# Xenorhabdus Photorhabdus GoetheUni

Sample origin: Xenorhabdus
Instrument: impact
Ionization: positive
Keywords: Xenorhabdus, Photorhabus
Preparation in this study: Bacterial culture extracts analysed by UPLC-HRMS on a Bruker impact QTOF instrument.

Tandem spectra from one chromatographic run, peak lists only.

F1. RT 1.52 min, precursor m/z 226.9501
95.029 (3), 95.905 (5), 96.043 (8), 96.080 (7), 103.053 (8), 106.979 (8), 108.987 (11), 122.058 (6), 154.064 (5), 157.093 (12), 158.943 (2), 158.965 (100), 159.037 (13), 159.089 (6), 161.023 (5), 171.116 (11), 188.129 (7), 210.146 (4)

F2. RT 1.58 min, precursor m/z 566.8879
127.096 (24), 147.121 (18), 188.071 (23), 205.065 (20), 205.097 (23), 219.865 (19), 241.993 (16), 255.107 (15), 260.029 (15), 283.104 (100), 284.108 (22), 289.179 (32), 297.141 (20), 303.097 (88), 304.104 (37), 310.069 (15), 317.020 (19), 324.161 (21), 324.985 (20), 353.269 (16), 363.045 (22), 366.099 (18), 380.123 (23), 406.030 (19), 441.301 (18), 442.303 (15), 451.128 (15), 491.104 (15)

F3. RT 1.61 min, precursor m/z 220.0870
97.965 (3), 100.966 (3), 103.052 (4), 105.067 (3), 111.961 (2), 115.054 (9), 120.044 (2), 120.077 (6), 121.059 (2), 128.937 (3), 130.063 (4), 131.045 (3), 136.077 (4), 142.048 (3), 152.067 (3), 152.939 (2), 164.096 (3), 165.069 (11), 174.076 (3), 178.077 (3), 189.071 (9), 190.079 (6), 191.086 (100), 191.121 (3), 192.090 (32), 193.097 (7), 202.076 (2), 220.091 (3)

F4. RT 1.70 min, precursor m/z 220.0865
95.049 (3), 96.082 (2), 107.045 (3), 114.046 (2), 115.055 (5), 115.995 (3), 119.047 (5), 120.081 (3), 121.066 (4), 128.961 (2), 129.053 (2), 132.959 (2), 141.958 (2), 142.040 (3), 146.059 (3), 158.055 (2), 165.072 (11), 175.087 (3), 178.076 (4), 184.106 (2), 189.069 (19), 190.077 (11), 191.086 (100), 192.092 (37), 193.093 (6), 203.090 (2), 206.106 (2), 220.088 (4)

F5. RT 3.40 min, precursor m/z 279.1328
103.053 (3), 105.031 (5), 115.052 (5), 120.079 (14), 128.059 (2), 142.040 (3), 150.076 (6), 155.060 (4), 165.069 (3), 190.077 (7), 191.085 (50), 192.093 (95), 193.097 (10), 202.077 (18), 203.085 (26), 204.092 (12), 205.101 (19), 219.081 (7), 220.088 (100), 221.092 (20), 231.082 (3), 235.112 (8)

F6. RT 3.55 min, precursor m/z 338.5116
102.052 (4), 104.051 (7), 110.070 (100), 115.084 (8), 120.081 (12), 125.070 (6), 129.101 (25), 130.086 (12), 130.104 (6), 139.121 (6), 147.112 (17), 156.075 (4), 176.117 (4), 181.133 (5), 182.113 (10), 209.128 (13), 217.135 (6), 220.087 (7), 226.126 (5), 226.156 (23), 235.110 (4), 244.166 (28), 245.128 (5), 245.166 (5), 266.164 (7), 267.171 (4), 274.153 (7), 313.184 (6)

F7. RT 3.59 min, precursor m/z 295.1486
107.048 (3), 110.068 (4), 115.053 (4), 116.069 (5), 119.048 (3), 120.080 (7), 122.070 (7), 123.077 (15), 129.102 (6), 136.075 (11), 149.022 (3), 164.093 (77), 165.093 (7), 186.102 (4), 190.079 (4), 191.085 (27), 192.093 (70), 193.095 (4), 202.078 (7), 203.086 (17), 204.090 (10), 205.101 (23), 219.083 (6), 220.088 (100), 221.092 (17), 235.111 (16), 236.112 (6), 269.088 (4)

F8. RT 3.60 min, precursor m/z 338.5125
104.051 (12), 110.070 (49), 115.085 (4), 116.070 (7), 120.080 (7), 129.101 (23), 130.085 (15), 147.112 (27), 155.091 (5), 175.103 (4), 184.108 (11), 198.106 (6), 203.116 (4), 209.128 (5), 217.134 (15), 226.128 (26), 226.155 (23), 240.126 (26), 244.165 (100), 245.128 (8), 245.167 (10), 248.151 (5), 250.131 (5), 266.160 (11), 274.154 (13), 298.155 (14), 312.152 (17), 320.167 (5)

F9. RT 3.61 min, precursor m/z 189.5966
97.026 (6), 97.967 (16), 98.953 (8), 100.930 (17), 103.979 (6), 105.975 (6), 108.950 (5), 113.963 (11), 116.048 (43), 118.060 (8), 118.941 (17), 120.042 (14), 121.048 (5), 124.969 (7), 128.938 (11), 135.041 (10), 139.981 (7), 144.044 (100), 144.078 (6), 145.046 (8), 147.037 (5), 148.099 (5), 149.069 (8), 155.060 (8), 157.042 (6), 164.093 (60), 165.071 (8), 186.055 (5)

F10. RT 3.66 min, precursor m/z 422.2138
97.027 (3), 101.069 (2), 104.051 (32), 110.070 (8), 116.069 (4), 129.100 (5), 141.112 (4), 142.049 (4), 149.022 (31), 150.024 (2), 155.091 (2), 160.060 (34), 164.093 (100), 183.150 (2), 213.122 (9), 217.119 (2), 246.080 (3), 263.105 (70), 264.108 (4)

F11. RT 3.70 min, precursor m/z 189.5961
96.961 (8), 97.967 (43), 98.954 (12), 100.931 (15), 101.939 (10), 103.053 (15), 105.932 (8), 109.059 (13), 115.054 (9), 116.048 (72), 118.063 (9), 118.941 (14), 120.043 (19), 121.050 (25), 121.073 (7), 122.059 (9), 124.099 (8), 124.968 (8), 128.937 (42), 129.958 (7), 135.043 (22), 144.044 (97), 145.046 (17), 154.080 (7), 164.092 (100), 165.069 (12), 165.094 (7), 173.057 (7)

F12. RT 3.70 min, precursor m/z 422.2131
104.051 (5), 110.071 (3), 127.148 (8), 129.102 (3), 141.112 (4), 149.023 (21), 150.027 (3), 160.060 (8), 164.093 (52), 213.122 (16), 217.120 (4), 263.106 (100), 264.107 (6), 275.161 (3), 314.172 (3), 315.174 (2), 371.195 (4), 408.181 (3), 412.413 (2), 416.227 (5), 419.313 (2), 419.724 (3), 420.233 (2)

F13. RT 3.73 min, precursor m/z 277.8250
103.051 (3), 105.031 (4), 107.048 (3), 110.070 (28), 115.053 (5), 116.069 (4), 120.079 (18), 121.083 (3), 127.053 (2), 129.102 (8), 136.074 (3), 142.040 (4), 150.076 (11), 155.059 (2), 178.078 (4), 190.077 (8), 191.085 (55), 192.093 (93), 193.097 (13), 202.078 (20), 203.085 (26), 204.092 (15), 205.101 (17), 219.080 (10), 220.088 (100), 221.093 (12), 231.080 (5), 235.112 (10)

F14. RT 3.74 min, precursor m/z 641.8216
101.068 (8), 196.091 (12), 213.126 (18), 217.117 (13), 235.119 (14), 266.125 (11), 269.104 (16), 276.108 (8), 279.135 (13), 284.127 (16), 314.171 (100), 315.170 (17), 324.655 (18), 342.200 (9), 361.192 (10), 363.176 (14), 364.129 (10), 380.170 (45), 400.112 (13), 424.712 (10), 485.237 (19), 504.263 (9), 511.089 (8), 512.769 (10), 525.606 (10), 533.762 (14), 573.322 (8), 641.823 (28)

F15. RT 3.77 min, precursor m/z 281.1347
103.052 (3), 105.032 (4), 110.069 (7), 115.054 (6), 116.069 (4), 120.079 (7), 129.069 (2), 129.101 (8), 142.039 (4), 150.077 (19), 155.059 (3), 165.070 (2), 178.079 (3), 190.077 (9), 191.085 (52), 192.093 (88), 193.097 (13), 202.078 (26), 203.085 (36), 204.092 (17), 205.101 (17), 206.103 (2), 219.081 (9), 220.088 (100), 221.092 (19), 231.081 (3), 235.112 (9)

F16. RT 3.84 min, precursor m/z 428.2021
97.026 (3), 101.069 (6), 110.069 (10), 116.070 (4), 120.079 (100), 121.083 (3), 124.036 (3), 129.101 (5), 132.065 (3), 142.049 (4), 144.080 (3), 150.076 (78), 151.079 (5), 160.060 (36), 183.149 (3), 217.117 (4), 266.123 (3), 269.104 (4), 279.133 (85), 280.136 (14), 281.139 (3), 296.161 (3), 302.145 (3), 324.658 (4), 363.178 (3), 380.170 (5), 413.287 (3), 428.205 (7)

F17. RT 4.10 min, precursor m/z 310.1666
104.051 (71), 105.053 (3), 106.046 (7), 110.068 (3), 116.069 (16), 120.079 (16), 129.101 (19), 130.085 (11), 147.112 (25), 165.066 (3), 169.076 (2), 169.098 (4), 181.076 (12), 182.081 (3), 217.133 (21), 218.137 (4), 226.155 (13), 227.139 (3), 244.165 (100), 245.128 (14), 245.149 (9), 245.168 (12), 246.132 (4), 251.121 (3), 286.166 (7), 300.171 (3), 308.100 (4)

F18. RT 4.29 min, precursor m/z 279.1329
97.027 (8), 100.038 (2), 103.053 (12), 105.031 (2), 114.090 (3), 115.052 (5), 120.079 (100), 121.083 (10), 124.039 (5), 128.061 (2), 160.059 (14), 164.093 (19), 178.077 (2), 189.070 (3), 191.086 (36), 192.093 (74), 193.097 (10), 201.044 (2), 202.078 (13), 203.085 (25), 204.091 (6), 205.101 (9), 206.107 (2), 219.080 (8), 220.088 (74), 221.091 (12), 231.081 (2), 235.112 (8)

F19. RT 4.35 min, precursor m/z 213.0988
98.059 (21), 103.052 (7), 105.068 (14), 114.090 (17), 120.042 (5), 120.079 (12), 121.065 (6), 122.058 (4), 131.047 (4), 132.080 (4), 138.127 (19), 141.113 (4), 142.067 (6), 146.096 (4), 148.075 (6), 154.072 (6), 155.154 (4), 164.093 (100), 165.095 (9), 183.148 (19), 184.075 (4), 192.089 (6), 195.092 (8), 197.128 (4), 199.100 (5), 206.104 (7), 211.144 (60), 213.102 (6)

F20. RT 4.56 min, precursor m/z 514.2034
110.071 (2), 116.069 (4), 120.079 (10), 129.101 (5), 164.093 (100), 165.096 (7), 169.134 (4), 183.151 (2), 213.123 (6), 244.129 (3), 244.162 (2), 245.126 (2), 267.110 (10), 279.135 (4), 289.117 (3), 307.129 (11), 308.131 (2), 351.118 (2)

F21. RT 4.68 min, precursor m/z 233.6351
100.074 (13), 103.053 (23), 110.069 (16), 112.085 (17), 122.059 (19), 131.048 (29), 133.064 (17), 139.085 (28), 140.069 (18), 145.064 (15), 149.058 (33), 152.081 (17), 158.081 (55), 159.044 (100), 160.048 (18), 173.059 (22), 176.071 (18), 177.055 (16), 178.061 (13), 181.108 (24), 182.093 (15), 197.095 (14), 198.135 (20), 200.103 (49), 215.106 (97), 216.110 (21), 217.129 (31), 232.133 (47)

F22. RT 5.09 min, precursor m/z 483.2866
101.069 (2), 183.149 (9), 211.144 (11), 215.139 (100), 216.142 (11), 230.113 (2), 308.196 (5), 316.186 (8), 316.691 (2), 367.216 (3), 376.222 (4), 391.234 (2), 409.242 (3), 415.742 (2), 417.740 (7), 418.240 (3), 421.280 (3), 424.747 (3), 474.282 (9), 474.782 (4), 483.287 (6)

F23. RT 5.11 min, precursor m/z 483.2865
169.133 (2), 183.149 (8), 211.144 (12), 215.139 (100), 216.142 (10), 308.197 (5), 316.186 (8), 316.692 (2), 367.215 (3), 376.221 (3), 409.243 (3), 415.742 (2), 417.740 (6), 418.241 (3), 421.281 (2), 424.747 (3), 474.282 (9), 474.782 (5), 483.286 (6)

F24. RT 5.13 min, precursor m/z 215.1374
95.048 (22), 95.084 (28), 98.045 (19), 101.104 (18), 103.052 (21), 105.031 (15), 111.090 (15), 112.112 (20), 115.051 (17), 120.079 (32), 122.061 (17), 122.093 (15), 129.067 (16), 129.102 (27), 138.129 (17), 140.050 (21), 145.082 (16), 148.075 (16), 154.073 (15), 154.097 (16), 164.097 (16), 165.069 (14), 169.071 (18), 182.085 (20), 189.070 (20), 191.084 (100), 192.094 (32), 211.148 (20)

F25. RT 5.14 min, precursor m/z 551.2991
116.069 (5), 155.117 (3), 183.113 (6), 200.139 (65), 201.141 (7), 213.123 (8), 215.138 (43), 216.142 (7), 228.134 (34), 229.138 (4), 229.153 (5), 250.115 (6), 316.186 (6), 325.187 (4), 326.207 (21), 341.770 (7), 360.192 (6), 389.209 (6), 417.740 (6), 418.243 (5), 426.746 (5), 437.736 (100), 438.238 (42), 438.738 (11), 439.239 (4), 540.308 (4), 540.917 (3), 551.299 (25)

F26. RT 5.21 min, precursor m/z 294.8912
95.084 (37), 110.070 (26), 116.068 (97), 120.080 (60), 126.089 (35), 127.086 (46), 128.107 (27), 129.101 (37), 155.082 (100), 164.094 (59), 180.112 (31), 186.107 (41), 191.081 (24), 205.099 (39), 217.134 (27), 220.088 (87), 221.092 (25), 227.175 (19), 235.112 (65), 251.149 (29), 257.248 (26), 258.229 (40), 263.106 (29), 263.133 (46), 281.115 (36), 284.139 (67), 291.310 (27), 294.892 (44)

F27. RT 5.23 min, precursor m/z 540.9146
155.117 (3), 183.113 (4), 183.148 (2), 200.139 (51), 201.124 (3), 201.141 (5), 211.144 (3), 215.139 (100), 216.142 (11), 228.134 (24), 229.135 (3), 308.197 (6), 316.186 (11), 325.186 (2), 326.207 (3), 368.206 (3), 409.244 (4), 417.739 (12), 418.241 (6), 426.745 (7), 427.248 (6), 531.302 (2), 533.907 (3), 537.304 (5), 540.914 (5)

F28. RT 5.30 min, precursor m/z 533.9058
116.070 (79), 155.079 (25), 169.133 (27), 197.128 (47), 211.144 (55), 213.124 (44), 217.134 (53), 229.154 (42), 230.114 (29), 244.129 (80), 245.128 (36), 279.111 (50), 310.212 (64), 320.159 (30), 326.205 (31), 339.239 (36), 360.190 (35), 362.208 (34), 376.945 (100), 377.279 (52), 385.291 (24), 387.240 (31), 415.231 (35), 423.296 (44), 530.297 (54), 531.295 (31), 532.310 (77), 533.908 (35)

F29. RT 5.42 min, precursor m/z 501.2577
116.069 (18), 120.079 (2), 133.059 (4), 136.074 (5), 155.080 (3), 173.129 (3), 183.148 (3), 213.087 (9), 215.139 (3), 230.113 (100), 231.116 (9), 233.128 (4), 252.134 (3), 261.124 (4), 337.222 (7), 358.135 (3), 365.219 (6), 408.192 (2), 501.259 (3)

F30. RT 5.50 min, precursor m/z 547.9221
116.070 (3), 129.101 (8), 183.149 (1), 200.139 (1), 211.144 (1), 213.124 (1), 215.138 (3), 217.130 (1), 229.154 (3), 230.113 (5), 231.115 (1), 244.128 (1), 245.129 (1), 257.197 (3), 267.134 (1), 298.275 (2), 365.953 (1), 369.953 (4), 376.222 (3), 385.293 (6), 385.795 (2), 441.833 (1), 513.390 (1), 538.916 (1), 539.413 (2), 540.915 (1), 546.326 (1), 547.923 (100)
